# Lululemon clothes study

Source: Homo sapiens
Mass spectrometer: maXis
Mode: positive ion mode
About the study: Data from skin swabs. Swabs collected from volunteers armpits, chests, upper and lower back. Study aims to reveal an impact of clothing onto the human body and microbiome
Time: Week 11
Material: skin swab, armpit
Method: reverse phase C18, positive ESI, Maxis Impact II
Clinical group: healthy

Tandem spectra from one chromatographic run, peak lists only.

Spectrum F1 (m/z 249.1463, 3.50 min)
mass:107.0817; rel:14
mass:117.0941; rel:10
mass:127.1178; rel:18
mass:149.1362; rel:25
mass:159.0781; rel:12
mass:189.1621; rel:11
mass:193.1157; rel:12
mass:202.0618; rel:13
mass:202.1326; rel:14
mass:203.1049; rel:16
mass:213.1452; rel:11
mass:231.1344; rel:12
mass:243.7423; rel:12
mass:249.1429; rel:100

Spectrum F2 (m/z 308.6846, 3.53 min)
mass:85.0427; rel:54
mass:117.0963; rel:56
mass:139.0509; rel:57
mass:151.1078; rel:64
mass:162.0196; rel:75
mass:165.0867; rel:54
mass:225.1099; rel:83
mass:251.1068; rel:60
mass:252.1366; rel:57
mass:275.1969; rel:68
mass:291.1928; rel:70
mass:292.1960; rel:56
mass:307.1501; rel:100
mass:307.1749; rel:89

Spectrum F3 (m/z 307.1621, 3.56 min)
mass:95.0833; rel:5
mass:116.0171; rel:9
mass:131.9783; rel:5
mass:137.0950; rel:7
mass:162.0206; rel:6
mass:162.1397; rel:5
mass:169.0521; rel:7
mass:179.0511; rel:7
mass:237.1807; rel:6
mass:270.1791; rel:5
mass:279.1295; rel:9
mass:290.1273; rel:5
mass:305.1673; rel:8
mass:307.1622; rel:100

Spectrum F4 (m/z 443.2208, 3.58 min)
mass:130.0509; rel:9
mass:168.0996; rel:11
mass:170.1141; rel:11
mass:189.0381; rel:10
mass:210.0916; rel:12
mass:233.0797; rel:16
mass:270.0769; rel:10
mass:329.1164; rel:72
mass:331.1318; rel:100
mass:333.1081; rel:12
mass:423.2110; rel:8
mass:423.2594; rel:12
mass:441.2096; rel:12
mass:443.2227; rel:51

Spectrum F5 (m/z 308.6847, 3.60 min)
mass:99.0816; rel:18
mass:128.1104; rel:15
mass:131.0511; rel:23
mass:135.1168; rel:14
mass:162.0228; rel:14
mass:172.8081; rel:14
mass:215.1418; rel:16
mass:263.0811; rel:29
mass:290.1836; rel:16
mass:291.1980; rel:30
mass:292.1954; rel:17
mass:300.1772; rel:15
mass:307.1629; rel:100
mass:308.6846; rel:20

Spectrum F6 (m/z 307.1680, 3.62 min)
mass:107.0508; rel:17
mass:116.0202; rel:16
mass:147.1155; rel:17
mass:159.0713; rel:16
mass:162.0243; rel:37
mass:162.0438; rel:20
mass:173.0944; rel:18
mass:187.1104; rel:25
mass:187.1451; rel:20
mass:194.0931; rel:19
mass:199.0647; rel:18
mass:287.1438; rel:24
mass:291.1950; rel:23
mass:307.1647; rel:100

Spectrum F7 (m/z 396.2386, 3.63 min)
mass:112.0852; rel:12
mass:121.0656; rel:14
mass:189.1284; rel:12
mass:224.0573; rel:13
mass:228.1508; rel:12
mass:249.0262; rel:12
mass:271.1759; rel:13
mass:279.1901; rel:12
mass:377.1915; rel:13
mass:377.2703; rel:38
mass:379.1639; rel:13
mass:394.0786; rel:13
mass:394.2379; rel:19
mass:396.2402; rel:100

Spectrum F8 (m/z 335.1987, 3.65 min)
mass:104.0458; rel:16
mass:107.0884; rel:16
mass:116.0155; rel:52
mass:126.1302; rel:13
mass:144.0136; rel:15
mass:162.0231; rel:100
mass:192.0995; rel:14
mass:213.0909; rel:13
mass:226.1279; rel:15
mass:301.1817; rel:13
mass:318.1749; rel:25
mass:319.1785; rel:29
mass:333.2516; rel:77
mass:335.2017; rel:27

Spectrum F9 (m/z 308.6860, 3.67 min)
mass:85.0305; rel:100
mass:121.0383; rel:46
mass:123.0425; rel:34
mass:125.0631; rel:40
mass:127.0755; rel:49
mass:141.0959; rel:36
mass:147.1152; rel:41
mass:162.0221; rel:53
mass:162.0663; rel:43
mass:213.1632; rel:58
mass:245.1254; rel:38
mass:248.9880; rel:36
mass:251.1228; rel:63
mass:299.6909; rel:40

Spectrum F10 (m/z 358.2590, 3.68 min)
mass:85.0319; rel:13
mass:95.0665; rel:13
mass:97.0986; rel:14
mass:109.1235; rel:12
mass:135.1190; rel:21
mass:143.1031; rel:12
mass:163.0751; rel:16
mass:175.1511; rel:13
mass:184.0733; rel:25
mass:211.0402; rel:13
mass:223.0921; rel:13
mass:323.1800; rel:15
mass:341.2122; rel:15
mass:358.2582; rel:100

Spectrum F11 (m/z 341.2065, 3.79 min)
mass:95.0841; rel:55
mass:105.0374; rel:52
mass:109.0821; rel:52
mass:130.0490; rel:86
mass:147.0739; rel:100
mass:151.1108; rel:54
mass:153.0896; rel:82
mass:177.1295; rel:68
mass:221.1412; rel:58
mass:252.0142; rel:55
mass:289.1772; rel:83
mass:325.2169; rel:65
mass:326.2066; rel:82
mass:341.2055; rel:63

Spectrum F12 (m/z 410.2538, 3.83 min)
mass:93.0701; rel:20
mass:120.0980; rel:12
mass:121.0558; rel:12
mass:133.1011; rel:15
mass:145.1028; rel:13
mass:153.0548; rel:14
mass:231.1342; rel:19
mass:243.0967; rel:12
mass:253.1469; rel:12
mass:291.1579; rel:13
mass:295.2054; rel:15
mass:386.2539; rel:16
mass:391.2091; rel:16
mass:410.2522; rel:100

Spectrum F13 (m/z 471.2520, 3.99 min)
mass:177.1291; rel:12
mass:179.0469; rel:10
mass:243.1216; rel:9
mass:245.1379; rel:10
mass:254.1167; rel:11
mass:254.1390; rel:9
mass:275.2046; rel:22
mass:293.2106; rel:11
mass:357.1482; rel:72
mass:358.1467; rel:15
mass:368.2255; rel:13
mass:453.2468; rel:14
mass:469.3002; rel:10
mass:471.2536; rel:100

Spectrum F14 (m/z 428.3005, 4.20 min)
mass:105.0826; rel:10
mass:130.0362; rel:11
mass:133.0993; rel:13
mass:137.0967; rel:12
mass:147.0756; rel:24
mass:189.1616; rel:16
mass:255.2149; rel:10
mass:299.1856; rel:15
mass:333.2378; rel:11
mass:377.2346; rel:12
mass:393.2755; rel:11
mass:412.2895; rel:16
mass:426.2823; rel:16
mass:428.3028; rel:100

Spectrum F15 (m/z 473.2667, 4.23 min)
mass:125.0989; rel:62
mass:129.0589; rel:40
mass:137.0498; rel:49
mass:179.0502; rel:83
mass:203.0887; rel:41
mass:223.1311; rel:46
mass:245.1342; rel:65
mass:245.1455; rel:46
mass:295.2285; rel:54
mass:299.2020; rel:41
mass:332.1754; rel:44
mass:434.2090; rel:44
mass:437.2144; rel:44
mass:473.2689; rel:100

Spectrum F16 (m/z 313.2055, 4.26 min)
mass:99.0829; rel:19
mass:129.0648; rel:38
mass:130.0479; rel:46
mass:147.0763; rel:25
mass:149.0623; rel:28
mass:165.1103; rel:20
mass:167.1420; rel:23
mass:168.1406; rel:19
mass:181.0834; rel:22
mass:253.1410; rel:20
mass:295.1973; rel:24
mass:295.2272; rel:21
mass:296.1913; rel:22
mass:313.2057; rel:100

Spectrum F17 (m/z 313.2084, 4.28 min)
mass:83.0875; rel:19
mass:84.0652; rel:18
mass:101.0720; rel:29
mass:129.0674; rel:20
mass:130.0502; rel:35
mass:137.1324; rel:18
mass:147.0760; rel:42
mass:149.0586; rel:40
mass:167.1445; rel:35
mass:184.1675; rel:23
mass:212.2050; rel:23
mass:275.1981; rel:20
mass:293.1723; rel:21
mass:313.2057; rel:100

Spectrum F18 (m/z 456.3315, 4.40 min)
mass:77.0405; rel:10
mass:105.0677; rel:10
mass:109.1016; rel:10
mass:120.0869; rel:10
mass:181.0774; rel:11
mass:205.0673; rel:9
mass:205.1200; rel:9
mass:224.0415; rel:9
mass:259.2056; rel:12
mass:319.1722; rel:9
mass:441.2475; rel:13
mass:445.7530; rel:9
mass:454.3141; rel:31
mass:456.3283; rel:100

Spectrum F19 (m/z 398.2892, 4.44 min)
mass:85.0301; rel:29
mass:85.0540; rel:22
mass:91.0403; rel:19
mass:99.0808; rel:24
mass:113.0633; rel:24
mass:170.0884; rel:21
mass:191.1784; rel:28
mass:207.1298; rel:25
mass:223.1368; rel:20
mass:233.1946; rel:25
mass:273.1829; rel:23
mass:379.2196; rel:20
mass:381.2254; rel:26
mass:398.2882; rel:100

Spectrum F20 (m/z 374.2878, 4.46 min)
mass:85.0255; rel:10
mass:95.0890; rel:9
mass:98.1001; rel:5
mass:127.1071; rel:5
mass:149.0589; rel:5
mass:151.0446; rel:5
mass:172.0838; rel:5
mass:177.1627; rel:6
mass:279.2336; rel:5
mass:297.2236; rel:7
mass:355.2679; rel:9
mass:358.2603; rel:5
mass:372.2783; rel:18
mass:374.2915; rel:100

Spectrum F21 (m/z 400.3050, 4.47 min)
mass:85.0485; rel:8
mass:125.0966; rel:7
mass:160.0900; rel:7
mass:165.1282; rel:7
mass:203.1811; rel:7
mass:205.1114; rel:8
mass:219.1715; rel:15
mass:234.2019; rel:9
mass:253.1472; rel:7
mass:280.2090; rel:8
mass:363.2553; rel:7
mass:372.1583; rel:10
mass:398.2906; rel:18
mass:400.3052; rel:100

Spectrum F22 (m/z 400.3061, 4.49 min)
mass:99.0470; rel:19
mass:109.1026; rel:13
mass:123.0578; rel:12
mass:133.0987; rel:20
mass:197.1151; rel:15
mass:203.1818; rel:12
mass:221.1932; rel:12
mass:235.1058; rel:12
mass:240.2277; rel:18
mass:285.1404; rel:12
mass:291.1779; rel:13
mass:380.2263; rel:12
mass:398.2874; rel:14
mass:400.3069; rel:100

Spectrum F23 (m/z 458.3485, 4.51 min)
mass:85.0269; rel:5
mass:145.0526; rel:9
mass:193.1191; rel:4
mass:219.2127; rel:4
mass:227.1258; rel:5
mass:269.1374; rel:5
mass:296.2500; rel:4
mass:338.3039; rel:9
mass:356.3170; rel:22
mass:357.3162; rel:5
mass:439.2298; rel:8
mass:455.3175; rel:4
mass:456.3265; rel:6
mass:458.3472; rel:100

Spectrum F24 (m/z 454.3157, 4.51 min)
mass:85.0288; rel:15
mass:113.0972; rel:9
mass:119.0897; rel:14
mass:145.0515; rel:14
mass:155.1100; rel:10
mass:167.1122; rel:8
mass:195.1057; rel:8
mass:211.0953; rel:11
mass:251.2016; rel:11
mass:300.0946; rel:8
mass:385.2059; rel:8
mass:391.2250; rel:8
mass:434.2654; rel:8
mass:454.3163; rel:100

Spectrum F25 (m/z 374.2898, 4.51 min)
mass:85.0277; rel:14
mass:97.0967; rel:16
mass:151.1082; rel:11
mass:151.1400; rel:10
mass:159.0736; rel:10
mass:169.1003; rel:11
mass:195.1787; rel:10
mass:199.1403; rel:10
mass:209.1928; rel:11
mass:241.1415; rel:11
mass:253.1090; rel:11
mass:265.2171; rel:10
mass:372.2474; rel:23
mass:374.2916; rel:100

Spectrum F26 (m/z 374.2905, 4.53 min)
mass:85.0287; rel:12
mass:109.1049; rel:3
mass:145.0495; rel:7
mass:149.1293; rel:3
mass:151.1155; rel:4
mass:173.1355; rel:3
mass:183.0906; rel:3
mass:297.2065; rel:6
mass:337.2392; rel:4
mass:344.1645; rel:3
mass:355.2546; rel:4
mass:372.2462; rel:12
mass:372.2558; rel:3
mass:374.2899; rel:100

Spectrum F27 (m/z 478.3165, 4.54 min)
mass:107.0862; rel:11
mass:145.0991; rel:14
mass:149.0929; rel:12
mass:175.1564; rel:11
mass:179.1455; rel:13
mass:188.1397; rel:13
mass:205.1210; rel:18
mass:232.1140; rel:11
mass:259.1485; rel:13
mass:313.1709; rel:13
mass:459.3221; rel:13
mass:463.3339; rel:15
mass:476.2961; rel:24
mass:478.3152; rel:100

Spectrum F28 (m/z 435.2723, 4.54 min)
mass:93.0752; rel:8
mass:132.1036; rel:7
mass:157.0505; rel:7
mass:159.1187; rel:7
mass:163.1482; rel:9
mass:189.1079; rel:8
mass:211.1010; rel:8
mass:227.1378; rel:7
mass:288.1652; rel:7
mass:377.2253; rel:7
mass:417.2581; rel:15
mass:421.3659; rel:9
mass:433.2564; rel:18
mass:435.2731; rel:100

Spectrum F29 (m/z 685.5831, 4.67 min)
mass:183.1766; rel:8
mass:240.2313; rel:100
mass:241.2355; rel:17
mass:261.1107; rel:13
mass:330.2248; rel:9
mass:342.2648; rel:25
mass:343.2659; rel:11
mass:343.2950; rel:53
mass:344.3025; rel:10
mass:366.2762; rel:8
mass:399.1780; rel:9
mass:479.2613; rel:8
mass:485.8056; rel:8
mass:685.5820; rel:20

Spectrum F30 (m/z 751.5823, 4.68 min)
mass:240.2345; rel:100
mass:241.2359; rel:18
mass:251.1766; rel:13
mass:273.0707; rel:14
mass:293.0774; rel:17
mass:343.2938; rel:76
mass:344.2968; rel:20
mass:423.2399; rel:22
mass:452.1674; rel:17
mass:469.2390; rel:14
mass:477.1100; rel:17
mass:522.2650; rel:14
mass:749.4031; rel:17
mass:749.4832; rel:19
